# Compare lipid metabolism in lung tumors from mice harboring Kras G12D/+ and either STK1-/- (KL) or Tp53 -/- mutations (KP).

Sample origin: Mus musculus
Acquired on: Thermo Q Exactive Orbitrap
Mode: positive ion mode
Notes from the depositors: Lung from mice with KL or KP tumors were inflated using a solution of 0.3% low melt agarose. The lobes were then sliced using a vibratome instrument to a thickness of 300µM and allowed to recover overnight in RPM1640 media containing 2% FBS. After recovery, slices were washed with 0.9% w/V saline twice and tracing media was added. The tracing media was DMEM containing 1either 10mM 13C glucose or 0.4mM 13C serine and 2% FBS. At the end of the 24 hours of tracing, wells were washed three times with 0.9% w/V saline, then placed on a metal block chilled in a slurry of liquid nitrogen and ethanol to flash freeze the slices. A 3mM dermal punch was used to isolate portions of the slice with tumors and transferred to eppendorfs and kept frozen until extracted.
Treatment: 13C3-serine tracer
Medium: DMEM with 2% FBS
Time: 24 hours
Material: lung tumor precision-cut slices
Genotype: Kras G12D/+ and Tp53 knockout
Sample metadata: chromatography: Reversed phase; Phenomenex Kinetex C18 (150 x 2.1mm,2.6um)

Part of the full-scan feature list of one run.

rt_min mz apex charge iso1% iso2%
11.82 929.837 1.4e6 - - -
11.82 1450.075 9.5e5 - - -
11.83 747.600 1.5e6 - - -
11.83 839.555 1.4e6 - - -
11.83 762.526 1.2e6 - - -
11.83 1512.154 8.0e5 - - -
11.84 1496.066 5.4e6 1 82 -
11.84 1596.120 1.9e6 1 108 68
11.84 704.559 1.7e6 - - -
11.84 1570.080 3.3e6 1 128 62
11.84 1473.069 2.3e6 - - -
11.84 623.503 1.6e6 - - -
11.84 1563.119 1.2e6 - - -
11.84 814.575 1.0e6 - - -
11.84 521.512 7.0e5 - - -
11.85 1574.128 1.4e6 - - -
11.85 1554.078 7.7e5 - - -
11.86 1496.107 1.8e6 1 84 -
11.86 1485.072 1.4e6 1 68 -
11.86 1572.123 1.4e6 - - -
11.86 1422.089 1.2e6 1 109 -
11.87 804.551 5.7e6 1 49 -
11.87 1494.127 2.2e6 - - -
11.87 1551.125 8.1e5 - - -
11.90 1504.075 1.1e6 - - -
11.90 752.560 6.2e5 - - -
11.90 1480.074 3.1e6 1 111 -
11.91 1505.080 2.3e6 - - -
11.91 1504.034 2.3e6 1 84 -
11.91 1460.067 1.8e6 - - -
11.92 1530.080 1.1e6 - - -
11.93 1472.064 2.3e6 - - -
11.93 1430.058 1.5e6 - - -
11.93 1463.031 1.2e6 - - -
11.93 1438.027 1.1e6 1 112 -
11.94 772.528 2.9e6 1 68 -
11.94 608.569 9.0e5 - - -
11.95 1432.036 5.2e6 1 80 48
11.95 835.595 1.3e6 - - -
11.95 711.514 1.2e6 - - -
11.95 796.523 9.3e5 - - -
11.95 763.507 9.3e5 - - -
11.96 575.503 5.4e6 1 38 -
11.96 842.626 2.7e6 1 44 -
11.96 882.601 1.9e6 - - -
11.96 1506.087 1.6e6 1 94 51
11.96 837.546 1.1e6 - - -
11.96 818.625 9.1e5 - - -
11.96 1099.752 7.6e5 - - -
11.96 576.494 6.3e5 - - -
11.97 599.503 4.5e6 1 58 -
11.97 607.566 1.5e6 - - -
11.97 575.478 1.3e6 - - -
11.97 1548.097 5.0e6 - - -
11.97 648.495 4.3e6 1 50 -
11.97 698.511 2.7e6 1 42 -
11.97 738.505 2.3e6 1 52 -
11.97 754.574 2.0e6 1 55 -
11.97 762.503 1.6e6 - - -
11.97 1448.065 1.6e6 1 99 -
11.97 1424.103 1.3e6 1 97 -
11.97 1464.039 1.3e6 1 74 -
11.97 1530.084 1.1e6 1 85 -
11.97 800.579 1.0e6 - - -
11.97 771.572 1.0e6 - - -
11.97 789.546 8.3e5 - - -
11.97 794.553 7.4e5 - - -
11.98 710.512 2.9e6 - - -
11.98 695.568 2.2e6 - - -
11.98 843.584 1.5e6 1 58 -
11.98 743.606 1.5e6 1 57 -
11.98 1572.100 1.2e6 - - -
11.98 1486.084 1.1e6 1 86 -
11.98 1098.747 8.5e5 - - -
11.98 1488.044 7.6e5 1 99 -
11.98 883.603 6.8e5 - - -
11.99 1616.161 3.9e6 1 106 44
11.99 1529.134 3.5e6 - - -
11.99 830.567 2.6e6 1 46 -
11.99 768.590 2.6e6 1 57 -
11.99 1533.159 1.5e6 1 65 -
11.99 1463.086 1.1e6 - - -
11.99 877.795 1.1e6 - - -
11.99 714.541 9.0e5 - - -
11.99 840.555 5.7e5 - - -
12.00 927.811 5.4e6 - - -
12.00 1549.100 4.4e6 - - -
12.00 1554.146 3.1e6 1 97 42
12.00 1506.049 2.6e6 1 95 -
12.00 905.818 2.3e6 - - -
12.00 1509.161 2.3e6 1 89 49
12.00 1574.109 2.2e6 - - -
12.00 1483.052 2.0e6 1 75 -
12.00 523.600 1.8e6 - - -
12.00 750.596 1.6e6 - - -
12.00 1187.750 1.1e6 - - -
12.00 1204.777 9.9e5 - - -
12.00 1438.120 9.2e5 - - -
12.00 812.615 7.9e5 - - -
12.01 1525.100 6.2e6 1 64 -
12.01 924.801 5.8e6 1 78 27
12.01 1476.134 4.4e6 - - -
12.01 812.542 3.4e6 - - -
12.01 1535.177 1.7e6 1 98 -
12.01 730.574 1.6e6 1 43 -
12.01 712.527 1.4e6 - - -
12.01 836.543 1.2e6 - - -
12.01 794.594 1.1e6 - - -
12.01 904.591 9.4e5 - - -
12.01 650.512 9.3e5 1 39 -
12.01 1408.111 8.6e5 - - -
12.01 1559.177 7.2e5 1 147 -
12.02 840.574 3.1e6 - - -
12.02 929.837 2.0e6 1 28 -
12.02 750.543 1.7e6 1 54 -
12.02 812.596 1.2e6 - - -
12.02 860.313 8.6e5 3 161 -
12.02 762.527 8.1e5 - - -
12.02 975.556 6.7e5 - - -
12.03 1530.145 4.4e6 1 99 50
12.03 1550.109 4.3e6 1 97 53
12.03 522.597 3.5e6 - - -
12.03 719.605 3.1e6 1 54 -
12.03 1462.122 2.3e6 1 77 48
12.03 1265.845 1.9e6 - - -
12.03 625.519 1.9e6 1 55 -
12.03 1575.115 1.7e6 1 82 -
12.03 1532.063 1.5e6 1 107 -
12.03 1432.074 1.2e6 1 92 54
12.03 1485.066 1.0e6 - - -
12.03 1513.102 9.6e5 - - -
12.03 711.560 8.0e5 - - -
12.03 795.575 7.4e5 - - -
12.03 633.581 6.3e5 - - -
12.04 889.523 3.8e6 2 61 -
12.04 1498.124 2.7e6 1 84 -
12.04 859.653 2.5e6 1 55 -
12.04 1777.036 1.9e6 1 101 59
12.04 776.559 1.1e6 - - -
12.04 734.965 9.1e5 - - -
12.04 951.820 7.7e5 - - -
12.04 929.816 7.6e5 - - -
12.04 512.197 5.9e6 1 26 -
12.04 1474.122 5.5e6 1 99 -
12.04 704.522 3.8e6 1 47 -
12.04 815.991 2.9e6 2 78 -
12.04 1508.064 2.1e6 1 82 51
12.04 601.519 1.9e6 1 35 -
12.04 788.519 1.8e6 - - -
12.04 953.827 1.1e6 1 61 -
12.04 606.553 1.1e6 - - -
12.04 838.559 1.0e6 - - -
12.04 1556.097 8.6e5 - - -
12.04 889.796 7.9e5 1 83 -
12.04 1440.040 7.8e5 - - -
12.04 886.785 6.3e5 - - -
12.05 858.600 5.5e6 1 62 22
12.05 1195.821 4.0e6 1 32 -
12.05 710.557 2.7e6 - - -
12.05 867.816 2.4e6 1 62 -
12.05 1266.849 2.4e6 1 36 -
12.05 928.834 2.2e6 - - -
12.05 1432.111 2.1e6 1 99 106
12.05 738.540 1.6e6 - - -
12.05 774.543 1.5e6 - - -
12.05 828.999 1.5e6 2 100 -
12.05 788.543 1.2e6 - - -
12.05 780.589 1.2e6 - - -
12.05 705.561 9.8e5 - - -
12.05 860.806 9.5e5 - - -
12.05 544.457 9.4e5 - - -
12.05 1456.076 8.3e5 1 134 -
12.05 1599.152 7.0e5 - - -
12.05 934.821 6.7e5 - - -
12.05 1490.057 6.5e5 - - -
12.06 889.021 4.3e6 - - -
12.06 1194.818 3.2e6 - - -
12.06 902.030 2.3e6 2 120 -
12.06 814.559 1.4e6 - - -
12.06 816.553 1.3e6 - - -
12.06 906.790 1.2e6 - - -
12.06 950.816 1.0e6 - - -
12.06 1292.864 7.9e5 1 84 -
12.06 804.574 7.9e5 1 77 -
12.06 1483.142 6.7e5 - - -
12.06 586.522 5.6e5 - - -
12.07 1574.153 4.7e6 1 93 42
12.07 657.235 2.6e6 1 32 -
12.07 1548.139 2.5e6 1 102 52
12.07 1532.104 1.8e6 - - -
12.07 1523.125 1.5e6 - - -
12.07 816.573 1.0e6 - - -
12.07 755.540 9.8e5 - - -
12.07 533.492 9.4e5 - - -
12.07 1534.110 8.8e5 - - -
12.08 974.750 1.7e6 1 45 -
12.08 1426.119 1.6e6 - - -
12.08 1335.850 9.6e5 - - -
12.08 1515.183 9.4e5 - - -
12.08 700.527 8.8e5 - - -
12.08 1485.159 8.7e5 1 99 -
12.09 1480.130 5.4e6 1 80 36
12.09 1408.074 4.4e6 1 82 42
12.09 728.603 1.7e6 - - -
12.09 752.557 1.5e6 - - -
12.09 1630.977 1.1e6 1 100 -
12.10 1476.096 6.0e6 1 64 -
12.10 1440.099 2.4e6 - - -
12.11 1465.169 5.7e6 1 81 45
12.11 676.528 2.1e6 - - -
12.11 778.537 1.5e6 - - -
12.11 1411.089 1.2e6 - - -
12.13 1441.102 2.3e6 1 49 -
12.16 1496.047 2.3e6 1 103 -
12.16 1533.147 1.8e6 - - -
12.16 739.581 1.5e6 - - -
12.16 770.510 1.0e6 - - -
12.17 1506.147 4.5e6 1 94 63
12.17 1426.084 3.6e6 1 82 -
12.17 1439.123 2.3e6 - - -
12.17 1515.093 1.8e6 - - -
12.17 610.183 1.5e6 - - -
12.17 607.508 8.7e5 - - -
12.18 1550.150 2.0e6 - - -
12.18 794.624 1.9e6 - - -
12.18 1416.044 1.8e6 - - -
12.19 754.537 6.0e6 1 47 -
12.19 1490.096 3.7e6 1 98 -
12.19 1438.121 2.5e6 - - -
12.19 1428.091 1.3e6 - - -
12.19 1456.073 9.4e5 - - -
12.20 1534.158 1.7e6 1 99 106
12.20 1480.071 1.2e6 - - -
12.21 730.538 2.9e6 - - -
12.21 1551.154 1.8e6 - - -
12.21 1417.046 1.8e6 - - -
12.21 1440.135 1.3e6 - - -
12.21 722.511 1.2e6 - - -
12.21 1506.090 1.0e6 - - -
12.21 1576.167 9.6e5 - - -
12.21 551.503 7.0e5 - - -
12.22 583.508 4.7e6 1 43 -
12.22 746.509 3.6e6 1 54 -
12.22 1511.165 1.6e6 1 94 -
12.22 812.542 1.1e6 - - -
12.23 1434.089 5.8e6 1 87 54
12.23 816.589 4.7e6 1 50 -
12.23 1498.060 2.5e6 - - -
12.23 704.578 1.1e6 - - -
12.23 867.816 1.1e6 - - -
12.23 1533.168 8.6e5 - - -
12.24 731.542 1.5e6 - - -
12.24 669.334 1.2e6 - - -
12.25 571.578 3.9e6 1 37 -
12.25 822.600 2.0e6 1 46 -
12.25 1098.748 1.1e6 - - -
12.25 1560.173 8.9e5 - - -
12.25 781.557 8.5e5 - - -
12.25 553.568 4.1e6 1 35 -
12.25 1499.066 1.8e6 - - -
12.25 1532.173 1.5e6 - - -
12.25 706.516 8.2e5 - - -
12.26 586.527 1.4e6 - - -
12.27 1552.168 5.7e6 1 123 -
12.27 1442.058 4.8e6 1 83 -
12.27 753.552 2.5e6 - - -
12.27 1453.079 2.3e6 - - -
12.27 1578.184 1.9e6 1 93 -
12.27 1418.057 1.3e6 1 101 86
12.27 693.562 1.2e6 - - -
12.27 564.535 1.1e6 - - -
12.27 798.540 1.0e6 - - -
12.27 559.508 1.0e6 - - -
12.27 565.538 6.9e5 - - -
12.28 1427.065 2.9e6 1 58 39
12.28 1534.119 2.7e6 1 85 -
12.28 717.526 1.8e6 - - -
12.28 546.524 1.7e6 - - -
12.28 577.500 8.0e5 - - -
12.29 577.519 4.7e6 1 40 -
12.29 704.548 3.0e6 - - -
12.29 585.524 2.5e6 - - -
12.29 1452.102 2.0e6 1 144 68
12.29 1466.057 1.1e6 1 89 -
12.30 1500.078 1.9e6 1 59 -
12.31 1436.067 2.0e6 1 92 40
12.31 561.524 7.9e5 - - -
12.31 704.525 7.2e5 - - -
12.31 1508.163 4.5e6 1 84 39
12.31 1476.074 3.2e6 1 84 -
12.31 741.525 2.3e6 - - -
12.31 780.553 1.7e6 - - -
12.31 708.545 9.8e5 - - -
12.31 609.524 8.9e5 - - -
12.31 1493.201 6.1e5 - - -
12.32 1513.136 2.9e6 - - -
12.32 1468.074 2.4e6 1 81 -
12.32 812.543 1.9e6 - - -
12.32 765.524 1.3e6 - - -
12.32 1474.115 6.3e5 - - -
12.32 870.657 6.1e5 - - -
12.33 556.493 1.7e6 1 31 -
12.34 730.574 3.2e6 1 61 -
12.34 521.456 2.0e6 1 40 -
12.34 688.527 1.9e6 1 55 -
12.34 1482.146 1.7e6 1 87 56
12.34 924.802 1.5e6 - - -
12.34 522.524 1.1e6 - - -
12.35 907.793 2.0e6 - - -
12.35 1549.187 1.7e6 - - -
12.35 772.524 1.4e6 - - -
12.35 840.574 1.2e6 1 49 -
12.36 861.668 3.9e6 1 56 18
12.36 802.625 1.8e6 - - -
12.36 1563.207 1.5e6 1 95 45
12.36 1581.203 1.5e6 - - -
12.36 1504.125 1.4e6 - - -
12.36 680.524 1.3e6 - - -
12.36 1628.201 1.2e6 1 75 -
12.36 1538.195 1.1e6 - - -
12.36 1593.165 9.0e5 - - -
12.36 1498.116 8.8e5 - - -
12.36 860.806 8.2e5 - - -
12.36 1510.083 7.7e5 - - -
12.36 584.560 6.4e5 - - -
12.36 1132.771 6.2e5 - - -
12.37 1568.162 5.8e6 1 90 -
12.37 732.590 4.6e6 1 45 -
12.37 1552.127 3.1e6 1 93 -
12.37 1526.113 2.3e6 1 95 -
12.37 1529.130 1.4e6 1 66 -
12.37 813.546 1.1e6 - - -
12.37 691.546 8.2e5 - - -
12.38 798.600 4.2e6 1 43 13
12.38 856.581 1.8e6 1 55 -
12.38 804.591 1.7e6 1 49 -
12.38 1516.075 1.7e6 1 114 -
12.38 1668.194 1.6e6 1 84 68
12.38 1626.146 1.6e6 1 107 56
12.38 1542.090 1.3e6 1 91 95
12.38 800.558 1.2e6 - - -
12.38 1587.155 1.0e6 - - -
12.38 1558.120 9.8e5 1 141 -
12.38 1583.178 9.7e5 - - -
12.38 1515.148 6.9e5 - - -
12.38 862.784 5.8e5 - - -
12.38 630.509 3.6e6 1 24 -
12.38 651.534 2.1e6 - - -
12.38 814.534 1.8e6 1 79 -
12.38 1580.198 1.8e6 - - -
12.38 1590.228 8.7e5 1 56 -
12.38 910.631 7.2e5 - - -
12.38 681.528 7.1e5 - - -
12.38 651.514 5.5e5 - - -
12.39 1644.193 4.8e6 1 103 56
12.39 704.559 1.8e6 - - -
12.39 1584.097 1.7e6 1 134 -
12.39 1604.199 1.4e6 1 73 48
12.39 1613.226 1.2e6 - - -
12.39 1563.154 9.0e5 - - -
12.40 762.543 6.0e6 1 46 -
12.40 832.582 4.0e6 1 63 -
12.40 534.524 1.6e6 - - -
12.40 552.535 9.6e5 - - -
12.40 822.627 8.1e5 - - -
12.40 826.776 6.8e5 - - -
12.41 780.590 4.8e6 1 37 -
12.41 1602.146 4.1e6 1 109 90
12.41 1558.172 2.9e6 1 95 61
12.41 1536.134 2.4e6 1 89 72
12.41 1311.851 1.7e6 1 74 35
12.41 1492.073 1.7e6 1 98 -
12.42 1534.178 3.1e6 1 97 39
12.42 1337.867 2.9e6 - - -
12.42 772.612 2.7e6 1 28 -
12.42 1502.113 2.7e6 1 87 -
12.42 1494.087 2.5e6 1 105 -
12.42 791.538 1.6e6 - - -
12.42 1517.134 1.6e6 - - -
12.42 652.538 9.8e5 - - -
12.43 1575.203 4.4e6 1 26 -
12.43 1560.097 4.4e6 1 85 67
12.43 1552.171 3.7e6 - - -
12.43 860.615 2.8e6 - - -
12.43 1354.894 1.0e6 - - -
12.43 823.602 6.1e5 - - -
12.43 777.618 5.9e5 - - -
12.43 1584.188 5.7e5 - - -
12.44 1563.110 1.4e6 - - -
12.44 627.516 9.3e5 - - -
12.45 1466.152 4.3e6 1 73 32
12.45 790.536 2.6e6 - - -
12.45 1339.873 1.1e6 - - -
12.45 1507.097 9.0e5 - - -
12.45 603.512 7.6e5 - - -
12.45 1595.246 7.3e5 - - -
12.45 606.509 2.4e6 1 35 -
12.45 861.619 1.4e6 - - -
12.45 1489.179 8.2e5 - - -
12.46 772.565 2.9e6 - - -
